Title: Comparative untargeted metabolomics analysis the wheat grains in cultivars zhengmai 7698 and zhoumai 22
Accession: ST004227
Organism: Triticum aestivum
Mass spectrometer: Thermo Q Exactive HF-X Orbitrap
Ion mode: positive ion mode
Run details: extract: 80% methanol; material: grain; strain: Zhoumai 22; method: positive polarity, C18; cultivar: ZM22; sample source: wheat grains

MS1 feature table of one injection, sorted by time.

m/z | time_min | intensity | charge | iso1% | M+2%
447.2465 | 5.36 | 1.6e7 | 1 | 27 | -
219.0630 | 5.36 | 1.4e7 | - | - | -
793.1941 | 5.36 | 1.3e7 | 1 | 37 | -
227.0917 | 5.36 | 1.3e7 | - | - | -
261.1447 | 5.36 | 1.2e7 | - | - | -
309.0970 | 5.36 | 1.2e7 | 1 | 18 | -
197.0813 | 5.36 | 1.2e7 | - | - | -
325.1623 | 5.36 | 1.1e7 | - | - | -
324.1055 | 5.36 | 1.0e7 | - | - | -
413.1786 | 5.36 | 9.2e6 | 1 | 21 | -
377.1209 | 5.36 | 7.8e6 | - | - | -
389.2435 | 5.36 | 7.0e6 | - | - | -
427.1943 | 5.36 | 6.4e6 | - | - | -
222.0764 | 5.36 | 6.0e6 | - | - | -
629.1690 | 5.36 | 5.8e6 | - | - | -
438.2390 | 5.36 | 5.7e6 | - | - | -
490.2315 | 5.36 | 5.5e6 | 1 | 32 | -
449.1076 | 5.36 | 5.3e6 | - | - | -
415.2340 | 5.36 | 5.2e6 | - | - | -
881.2690 | 5.36 | 5.1e6 | 1 | 46 | -
637.2256 | 5.36 | 5.0e6 | - | - | -
371.2330 | 5.36 | 4.4e6 | - | - | -
391.1001 | 5.36 | 3.9e6 | - | - | -
605.1847 | 5.36 | 2.2e7 | 1 | 27 | -
251.1256 | 5.36 | 1.4e7 | 1 | 12 | -
741.2024 | 5.36 | 1.3e7 | 1 | 44 | -
153.0548 | 5.36 | 9.6e6 | - | - | -
450.1610 | 5.36 | 8.6e6 | - | - | -
260.0531 | 5.36 | 6.2e6 | - | - | -
277.1050 | 5.36 | 5.8e6 | - | - | -
154.0625 | 5.36 | 5.7e6 | - | - | -
563.1743 | 5.36 | 5.0e6 | - | - | -
520.2423 | 5.36 | 4.9e6 | - | - | -
366.1162 | 5.36 | 4.8e6 | - | - | -
479.1188 | 5.36 | 4.6e6 | - | - | -
397.1132 | 5.36 | 4.4e6 | - | - | -
509.1763 | 5.36 | 4.1e6 | - | - | -
114.0916 | 5.36 | 4.0e6 | - | - | -
195.0880 | 5.37 | 1.9e7 | - | - | -
295.1291 | 5.37 | 9.6e6 | - | - | -
763.1839 | 5.37 | 5.6e6 | - | - | -
313.1621 | 5.37 | 5.4e6 | - | - | -
334.1399 | 5.38 | 2.1e7 | 1 | 16 | -
251.0916 | 5.38 | 9.9e6 | - | - | -
437.2364 | 5.38 | 7.4e6 | - | - | -
225.1099 | 5.38 | 6.8e6 | - | - | -
233.0811 | 5.39 | 2.3e7 | 1 | 15 | -
189.1276 | 5.39 | 2.1e7 | 1 | 13 | -
449.1633 | 5.39 | 9.5e6 | - | - | -
497.1638 | 5.39 | 6.0e6 | - | - | -
245.1862 | 5.39 | 5.5e6 | - | - | -
127.0755 | 5.39 | 4.8e6 | - | - | -
601.1746 | 5.39 | 4.6e6 | - | - | -
571.2367 | 5.39 | 4.6e6 | - | - | -
217.0975 | 5.39 | 4.6e6 | - | - | -
219.1128 | 5.39 | 4.2e6 | - | - | -
355.2381 | 5.39 | 4.1e6 | - | - | -
371.1118 | 5.39 | 4.1e6 | - | - | -
263.0917 | 5.40 | 2.9e7 | 1 | 15 | -
373.1109 | 5.40 | 2.4e7 | 1 | 15 | -
281.1022 | 5.40 | 1.4e7 | - | - | -
431.3121 | 5.40 | 1.1e7 | 1 | 27 | -
508.1795 | 5.40 | 7.4e6 | - | - | -
149.0234 | 5.40 | 6.6e6 | - | - | -
389.1212 | 5.40 | 6.4e6 | - | - | -
342.1762 | 5.40 | 4.0e6 | - | - | -
359.1700 | 5.41 | 1.5e7 | - | - | -
535.1448 | 5.41 | 1.1e7 | 1 | 25 | -
163.0391 | 5.41 | 5.8e6 | - | - | -
301.1267 | 5.41 | 5.6e6 | - | - | -
481.2634 | 5.41 | 5.0e6 | - | - | -
639.2055 | 5.41 | 4.0e6 | - | - | -
563.1375 | 5.41 | 3.9e6 | - | - | -
631.1645 | 5.41 | 3.8e6 | - | - | -
407.1681 | 5.41 | 3.8e6 | - | - | -
219.1019 | 5.42 | 1.9e7 | 1 | 17 | -
575.2104 | 5.42 | 1.0e7 | 1 | 33 | -
399.1420 | 5.42 | 7.6e6 | - | - | -
413.1210 | 5.42 | 7.4e6 | - | - | -
189.0912 | 5.42 | 7.4e6 | - | - | -
609.1811 | 5.42 | 7.3e6 | 1 | 33 | -
573.1953 | 5.42 | 5.8e6 | - | - | -
633.1795 | 5.42 | 5.0e6 | - | - | -
221.1152 | 5.42 | 5.0e6 | - | - | -
557.1271 | 5.42 | 4.4e6 | - | - | -
405.2386 | 5.42 | 4.3e6 | - | - | -
675.1901 | 5.42 | 3.8e6 | - | - | -
207.1383 | 5.43 | 2.2e7 | 1 | 13 | -
433.3277 | 5.43 | 9.0e6 | 1 | 27 | -
513.1395 | 5.43 | 8.4e6 | 1 | 27 | -
715.1853 | 5.43 | 8.2e6 | 1 | 36 | -
435.1840 | 5.43 | 5.4e6 | - | - | -
149.0962 | 5.43 | 5.2e6 | - | - | -
831.3044 | 5.43 | 4.9e6 | 1 | 58 | -
525.1587 | 5.43 | 4.6e6 | - | - | -
211.0951 | 5.43 | 4.2e6 | - | - | -
281.1362 | 5.43 | 4.0e6 | - | - | -
247.0944 | 5.43 | 3.9e6 | - | - | -
325.1396 | 5.44 | 1.3e7 | - | - | -
619.2005 | 5.44 | 1.1e7 | 1 | 30 | -
263.1391 | 5.44 | 8.3e6 | - | - | -
469.1690 | 5.44 | 7.5e6 | - | - | -
297.1675 | 5.44 | 7.4e6 | - | - | -
284.1471 | 5.44 | 7.3e6 | - | - | -
223.1419 | 5.44 | 5.8e6 | - | - | -
341.1387 | 5.44 | 5.7e6 | - | - | -
312.1655 | 5.44 | 5.4e6 | - | - | -
379.0905 | 5.44 | 4.6e6 | - | - | -
421.1475 | 5.44 | 4.3e6 | - | - | -
343.0813 | 5.44 | 4.2e6 | - | - | -
525.2886 | 5.44 | 4.2e6 | - | - | -
493.1702 | 5.44 | 4.0e6 | - | - | -
603.2053 | 5.45 | 2.0e7 | 1 | 30 | -
206.0815 | 5.45 | 1.7e7 | - | - | -
199.0578 | 5.45 | 1.1e7 | - | - | -
330.1100 | 5.45 | 8.0e6 | - | - | -
592.2252 | 5.45 | 6.3e6 | 1 | 41 | -
227.1868 | 5.45 | 6.1e6 | - | - | -
411.1640 | 5.45 | 5.2e6 | - | - | -
387.1629 | 5.45 | 4.2e6 | - | - | -
401.1596 | 5.46 | 2.9e7 | 1 | 25 | -
347.1215 | 5.46 | 1.2e7 | 1 | 17 | -
485.1059 | 5.46 | 1.1e7 | 1 | 26 | -
265.1413 | 5.46 | 9.8e6 | - | - | -
433.1133 | 5.46 | 9.8e6 | 1 | 19 | -
569.3202 | 5.46 | 7.2e6 | 2 | 57 | -
419.1707 | 5.46 | 6.2e6 | - | - | -
354.1448 | 5.46 | 5.4e6 | - | - | -
371.1491 | 5.46 | 4.4e6 | - | - | -
205.0865 | 5.46 | 4.4e6 | - | - | -
271.1154 | 5.46 | 4.4e6 | - | - | -
385.1604 | 5.46 | 4.1e6 | - | - | -
291.0842 | 5.46 | 3.9e6 | - | - | -
529.1694 | 5.46 | 3.8e6 | - | - | -
351.1061 | 5.47 | 9.8e6 | - | - | -
183.0992 | 5.47 | 9.3e6 | - | - | -
521.2210 | 5.47 | 8.1e6 | - | - | -
571.3231 | 5.47 | 7.5e6 | 1 | 30 | -
305.1362 | 5.47 | 7.0e6 | - | - | -
295.1518 | 5.47 | 6.2e6 | - | - | -
515.1904 | 5.47 | 6.0e6 | 1 | 26 | -
561.1584 | 5.47 | 5.7e6 | - | - | -
175.1484 | 5.47 | 4.9e6 | - | - | -
579.3857 | 5.47 | 4.3e6 | - | - | -
449.2627 | 5.48 | 2.9e7 | 1 | 23 | -
179.0705 | 5.48 | 1.2e7 | - | - | -
361.1474 | 5.48 | 1.1e7 | - | - | -
545.2000 | 5.48 | 1.1e7 | 1 | 26 | -
335.1339 | 5.48 | 6.2e6 | - | - | -
381.1898 | 5.48 | 4.9e6 | - | - | -
169.0471 | 5.48 | 4.6e6 | - | - | -
437.0963 | 5.48 | 3.9e6 | - | - | -
445.1705 | 5.49 | 2.3e7 | 1 | 23 | -
197.1177 | 5.49 | 1.8e7 | 1 | 12 | -
159.1017 | 5.49 | 1.4e7 | - | - | -
179.1069 | 5.49 | 9.3e6 | - | - | -
421.1838 | 5.49 | 9.3e6 | 1 | 25 | -
527.1530 | 5.49 | 8.9e6 | 1 | 30 | -
411.1284 | 5.49 | 6.5e6 | - | - | -
239.1261 | 5.49 | 5.4e6 | - | - | -
370.1713 | 5.49 | 4.1e6 | - | - | -
593.3048 | 5.49 | 4.1e6 | - | - | -
413.3014 | 5.50 | 3.0e7 | 1 | 25 | -
193.0864 | 5.50 | 1.6e7 | 1 | 13 | -
555.3279 | 5.50 | 7.7e6 | 1 | 32 | -
639.1916 | 5.50 | 7.0e6 | - | - | -
404.1555 | 5.50 | 5.2e6 | - | - | -
665.3861 | 5.50 | 4.5e6 | - | - | -
767.2525 | 5.50 | 3.9e6 | - | - | -
183.0656 | 5.51 | 1.9e7 | - | - | -
453.2462 | 5.51 | 7.3e6 | - | - | -
235.0943 | 5.51 | 6.4e6 | - | - | -
657.3236 | 5.51 | 5.8e6 | 1 | 34 | -
799.2792 | 5.51 | 5.6e6 | - | - | -
748.2636 | 5.51 | 5.0e6 | - | - | -
915.2892 | 5.51 | 4.3e6 | - | - | -
829.2897 | 5.52 | 1.6e7 | 1 | 48 | -
172.0970 | 5.52 | 8.1e6 | - | - | -
218.1026 | 5.52 | 6.9e6 | - | - | -
497.1424 | 5.52 | 6.7e6 | - | - | -
401.1221 | 5.52 | 6.6e6 | - | - | -
641.3286 | 5.52 | 5.8e6 | 1 | 38 | -
155.0705 | 5.52 | 4.3e6 | - | - | -
240.0845 | 5.53 | 2.0e7 | 1 | 10 | -
125.0599 | 5.53 | 8.7e6 | - | - | -
137.0598 | 5.53 | 5.7e6 | - | - | -
579.1704 | 5.53 | 5.7e6 | - | - | -
299.1296 | 5.53 | 3.8e6 | - | - | -
210.1104 | 5.54 | 2.6e7 | 1 | 10 | -
425.1786 | 5.54 | 2.5e7 | 1 | 20 | -
587.1741 | 5.54 | 2.2e7 | 1 | 31 | -
241.1437 | 5.54 | 1.7e7 | 1 | 15 | -
443.1683 | 5.54 | 8.8e6 | 1 | 19 | -
457.1476 | 5.54 | 7.1e6 | - | - | -
397.1263 | 5.54 | 6.6e6 | - | - | -
135.0441 | 5.54 | 6.5e6 | - | - | -
254.1366 | 5.54 | 6.3e6 | - | - | -
171.0991 | 5.54 | 6.2e6 | - | - | -
433.2799 | 5.54 | 5.8e6 | - | - | -
389.1786 | 5.54 | 5.8e6 | - | - | -
379.1011 | 5.54 | 5.1e6 | - | - | -
215.1256 | 5.54 | 5.0e6 | - | - | -
575.3541 | 5.54 | 4.5e6 | - | - | -
454.2972 | 5.54 | 4.3e6 | - | - | -
191.0708 | 5.54 | 4.2e6 | - | - | -
827.2742 | 5.54 | 3.8e6 | 1 | 54 | -
226.1417 | 5.55 | 2.4e7 | 1 | 12 | -
493.1894 | 5.55 | 1.8e7 | 1 | 24 | -
485.1596 | 5.55 | 1.1e7 | 1 | 24 | -
411.0901 | 5.55 | 7.9e6 | - | - | -
357.1165 | 5.55 | 7.9e6 | - | - | -
479.1933 | 5.55 | 5.2e6 | - | - | -
195.0656 | 5.56 | 1.7e7 | - | - | -
415.3171 | 5.56 | 1.5e7 | 1 | 26 | -
194.1155 | 5.56 | 1.4e7 | - | - | -
270.0951 | 5.56 | 1.3e7 | - | - | -
181.0498 | 5.56 | 1.2e7 | - | - | -
429.2474 | 5.56 | 7.8e6 | - | - | -
248.1132 | 5.56 | 6.2e6 | - | - | -
430.1711 | 5.56 | 5.9e6 | - | - | -
256.0794 | 5.56 | 5.7e6 | - | - | -
411.1055 | 5.56 | 5.4e6 | - | - | -
427.1579 | 5.56 | 4.9e6 | - | - | -
739.2207 | 5.56 | 4.3e6 | 1 | 45 | -
172.1334 | 5.56 | 3.9e6 | - | - | -
121.0286 | 5.56 | 3.9e6 | - | - | -
431.2642 | 5.56 | 3.8e6 | - | - | -
453.2941 | 5.57 | 1.7e7 | - | - | -
417.3325 | 5.57 | 1.7e7 | 1 | 26 | -
237.1100 | 5.57 | 1.5e7 | - | - | -
356.1163 | 5.57 | 1.3e7 | - | - | -
445.2913 | 5.57 | 8.5e6 | 1 | 28 | -
304.0794 | 5.57 | 3.9e6 | - | - | -
277.1050 | 5.58 | 3.0e7 | 1 | 13 | -
429.2963 | 5.58 | 1.9e7 | 1 | 25 | -
573.3388 | 5.58 | 8.9e6 | 1 | 32 | -
467.2735 | 5.58 | 7.9e6 | 1 | 28 | -
795.2474 | 5.58 | 5.5e6 | 1 | 44 | -
259.0944 | 5.58 | 5.1e6 | - | - | -
279.1205 | 5.58 | 4.1e6 | - | - | -
811.2789 | 5.59 | 1.9e7 | 1 | 46 | 12
557.3438 | 5.59 | 1.7e7 | 1 | 30 | -
983.2798 | 5.59 | 1.7e7 | 1 | 53 | 24
175.0392 | 5.59 | 1.4e7 | - | - | -
659.3390 | 5.59 | 1.4e7 | 1 | 35 | -
579.3253 | 5.59 | 1.1e7 | 1 | 31 | -
195.1022 | 5.59 | 1.1e7 | - | - | -
737.2297 | 5.59 | 6.6e6 | 1 | 40 | -
595.3207 | 5.59 | 5.9e6 | - | - | -
217.0840 | 5.59 | 4.8e6 | - | - | -
189.1276 | 5.60 | 1.3e7 | - | - | -
615.1688 | 5.60 | 1.2e7 | 1 | 31 | -
577.3201 | 5.60 | 8.9e6 | 1 | 26 | -
427.1367 | 5.60 | 8.8e6 | 1 | 22 | -
225.1488 | 5.60 | 7.9e6 | - | - | -
239.0892 | 5.60 | 7.6e6 | - | - | -
765.2366 | 5.60 | 5.9e6 | - | - | -
455.1702 | 5.60 | 5.2e6 | - | - | -
441.1160 | 5.60 | 5.0e6 | - | - | -
427.2315 | 5.60 | 4.1e6 | - | - | -
325.1990 | 5.60 | 3.8e6 | - | - | -
643.3440 | 5.61 | 2.7e7 | 1 | 35 | -
207.1382 | 5.61 | 1.8e7 | 1 | 13 | -
209.0812 | 5.61 | 1.8e7 | - | - | -
167.0706 | 5.61 | 1.1e7 | - | - | -
241.0684 | 5.61 | 1.1e7 | - | - | -
621.1945 | 5.61 | 9.5e6 | 1 | 31 | -
119.0494 | 5.61 | 6.8e6 | - | - | -
223.0942 | 5.61 | 5.2e6 | - | - | -
651.2053 | 5.61 | 4.9e6 | - | - | -
601.1903 | 5.61 | 4.8e6 | - | - | -
681.2160 | 5.61 | 4.6e6 | - | - | -
455.1317 | 5.61 | 4.5e6 | - | - | -
573.2884 | 5.61 | 4.5e6 | - | - | -
383.1477 | 5.61 | 4.4e6 | - | - | -
167.1038 | 5.61 | 4.2e6 | - | - | -
575.1750 | 5.61 | 4.1e6 | - | - | -
413.2167 | 5.61 | 4.0e6 | - | - | -
161.0599 | 5.61 | 3.9e6 | - | - | -
361.1471 | 5.62 | 1.2e7 | - | - | -
301.1073 | 5.62 | 1.1e7 | 1 | 19 | -
204.0634 | 5.62 | 6.7e6 | - | - | -
385.1281 | 5.62 | 5.3e6 | - | - | -
665.2064 | 5.62 | 4.7e6 | - | - | -
687.1900 | 5.62 | 4.7e6 | - | - | -
663.3703 | 5.62 | 4.0e6 | - | - | -
457.2413 | 5.62 | 3.9e6 | - | - | -
425.1208 | 5.63 | 1.5e7 | 1 | 21 | -
245.1150 | 5.63 | 6.8e6 | - | - | -
273.1309 | 5.63 | 6.2e6 | - | - | -
325.1072 | 5.63 | 4.9e6 | - | - | -
633.2162 | 5.63 | 4.5e6 | - | - | -
403.1389 | 5.63 | 4.4e6 | - | - | -
607.2159 | 5.63 | 4.3e6 | - | - | -
440.3180 | 5.63 | 4.2e6 | - | - | -
261.0371 | 5.63 | 4.0e6 | - | - | -
291.2432 | 5.63 | 3.9e6 | - | - | -
719.2167 | 5.63 | 3.9e6 | - | - | -
233.0811 | 5.64 | 1.7e7 | 1 | 17 | -
251.0915 | 5.64 | 5.7e6 | - | - | -
353.1364 | 5.64 | 5.7e6 | - | - | -
649.1892 | 5.64 | 4.1e6 | - | - | -
395.1315 | 5.64 | 4.0e6 | - | - | -
417.1545 | 5.65 | 2.8e7 | 1 | 25 | -
355.1177 | 5.65 | 8.4e6 | - | - | -
667.2366 | 5.65 | 7.7e6 | 1 | 38 | -
197.0784 | 5.65 | 7.2e6 | - | - | -
309.1674 | 5.65 | 6.4e6 | - | - | -
219.0655 | 5.65 | 5.5e6 | - | - | -
661.3543 | 5.65 | 5.0e6 | - | - | -
175.0757 | 5.65 | 4.7e6 | - | - | -
373.1281 | 5.65 | 4.5e6 | - | - | -
1035.3469 | 5.65 | 3.8e6 | 1 | 48 | -
391.2592 | 5.66 | 2.1e7 | 1 | 24 | -
395.1102 | 5.66 | 1.9e7 | 1 | 27 | -
439.3146 | 5.66 | 1.6e7 | - | - | -
559.3592 | 5.66 | 1.3e7 | 1 | 32 | -
373.2485 | 5.66 | 1.3e7 | 1 | 25 | -
343.1364 | 5.66 | 9.6e6 | - | - | -
417.2840 | 5.66 | 9.2e6 | 1 | 26 | -
581.3413 | 5.66 | 9.2e6 | 1 | 30 | -
1244.8136 | 5.66 | 8.0e6 | 2 | 80 | -
509.1633 | 5.66 | 5.2e6 | - | - | -
619.1779 | 5.66 | 5.1e6 | - | - | -
341.1574 | 5.66 | 4.9e6 | - | - | -
123.0806 | 5.66 | 4.8e6 | - | - | -
369.1329 | 5.66 | 4.3e6 | - | - | -
1250.5591 | 5.66 | 4.0e6 | - | - | -
411.1997 | 5.67 | 2.7e7 | 1 | 22 | -
645.3594 | 5.67 | 2.3e7 | 1 | 35 | -
441.1522 | 5.67 | 1.7e7 | 1 | 20 | -
429.1733 | 5.67 | 1.6e7 | - | - | -
455.3097 | 5.67 | 1.4e7 | 1 | 21 | -
647.3253 | 5.67 | 1.3e7 | 1 | 29 | -
393.1168 | 5.67 | 1.1e7 | - | - | -
637.2260 | 5.67 | 9.1e6 | 1 | 35 | -
833.2994 | 5.67 | 6.9e6 | 1 | 49 | -
387.1440 | 5.67 | 6.6e6 | - | - | -
221.1151 | 5.67 | 5.9e6 | - | - | -
1244.5631 | 5.67 | 5.5e6 | 2 | 139 | -
605.1996 | 5.67 | 4.4e6 | - | - | -
501.3060 | 5.67 | 4.4e6 | - | - | -
1005.3367 | 5.67 | 4.0e6 | 1 | 52 | -
561.3252 | 5.68 | 2.1e7 | 1 | 30 | -
375.2643 | 5.68 | 2.0e7 | 1 | 24 | -
357.2536 | 5.68 | 1.2e7 | 1 | 26 | -
289.0684 | 5.68 | 1.0e7 | - | - | -
515.1549 | 5.68 | 5.8e6 | - | - | -
643.2393 | 5.68 | 5.5e6 | 1 | 40 | -
241.1048 | 5.68 | 5.3e6 | - | - | -
843.2322 | 5.68 | 5.3e6 | 1 | 46 | -
285.1310 | 5.69 | 2.4e7 | 1 | 15 | -
359.1313 | 5.69 | 1.5e7 | - | - | -
665.2212 | 5.69 | 1.1e7 | 1 | 36 | -
129.0547 | 5.69 | 8.1e6 | - | - | -
161.0809 | 5.69 | 7.3e6 | - | - | -
245.1385 | 5.69 | 5.2e6 | - | - | -
523.1789 | 5.69 | 4.1e6 | - | - | -
197.1175 | 5.69 | 3.0e7 | 1 | 13 | -
169.1199 | 5.69 | 2.4e7 | 1 | 9 | -
389.1419 | 5.69 | 1.1e7 | 1 | 19 | -
453.1733 | 5.69 | 8.0e6 | 1 | 26 | -
209.1538 | 5.69 | 7.2e6 | - | - | -
227.1644 | 5.69 | 6.5e6 | - | - | -
615.2414 | 5.69 | 4.8e6 | 1 | 37 | -
457.2065 | 5.69 | 4.1e6 | - | - | -
497.1996 | 5.70 | 2.8e7 | 1 | 25 | -
831.2836 | 5.70 | 4.1e6 | 1 | 50 | -
481.2057 | 5.70 | 4.0e6 | - | - | -
451.2784 | 5.71 | 2.5e7 | 1 | 26 | -
263.1256 | 5.71 | 2.0e7 | 1 | 15 | -
479.1890 | 5.71 | 1.7e7 | 1 | 26 | -
301.1623 | 5.71 | 1.7e7 | 1 | 13 | -
241.1435 | 5.71 | 1.6e7 | 1 | 12 | -
269.1361 | 5.71 | 1.0e7 | - | - | -
275.0915 | 5.71 | 9.2e6 | - | - | -
191.1432 | 5.71 | 8.5e6 | - | - | -
323.1467 | 5.71 | 8.0e6 | - | - | -
635.2103 | 5.71 | 7.4e6 | 1 | 31 | -
443.2257 | 5.71 | 6.6e6 | - | - | -
146.0601 | 5.71 | 5.5e6 | - | - | -
305.0999 | 5.71 | 4.0e6 | - | - | -
297.0735 | 5.72 | 4.8e6 | - | - | -
393.1885 | 5.73 | 2.4e7 | 1 | 22 | -
311.1466 | 5.73 | 1.7e7 | 1 | 16 | -
116.1073 | 5.73 | 4.4e6 | - | - | -
435.2835 | 5.74 | 2.4e7 | - | - | -
133.1013 | 5.74 | 8.3e6 | - | - | -
307.1883 | 5.74 | 7.4e6 | - | - | -
240.1572 | 5.74 | 7.2e6 | - | - | -
383.2042 | 5.74 | 6.9e6 | - | - | -
163.0755 | 5.75 | 1.9e7 | 1 | 11 | -
557.2933 | 5.75 | 1.4e7 | - | - | -
441.2461 | 5.75 | 1.2e7 | 1 | 25 | -
439.2304 | 5.75 | 6.6e6 | - | - | -
137.0961 | 5.75 | 4.9e6 | - | - | -
307.1517 | 5.75 | 4.8e6 | - | - | -
383.1111 | 5.75 | 4.6e6 | - | - | -
185.0575 | 5.75 | 4.2e6 | - | - | -
961.4202 | 5.76 | 2.6e7 | 2 | 62 | -
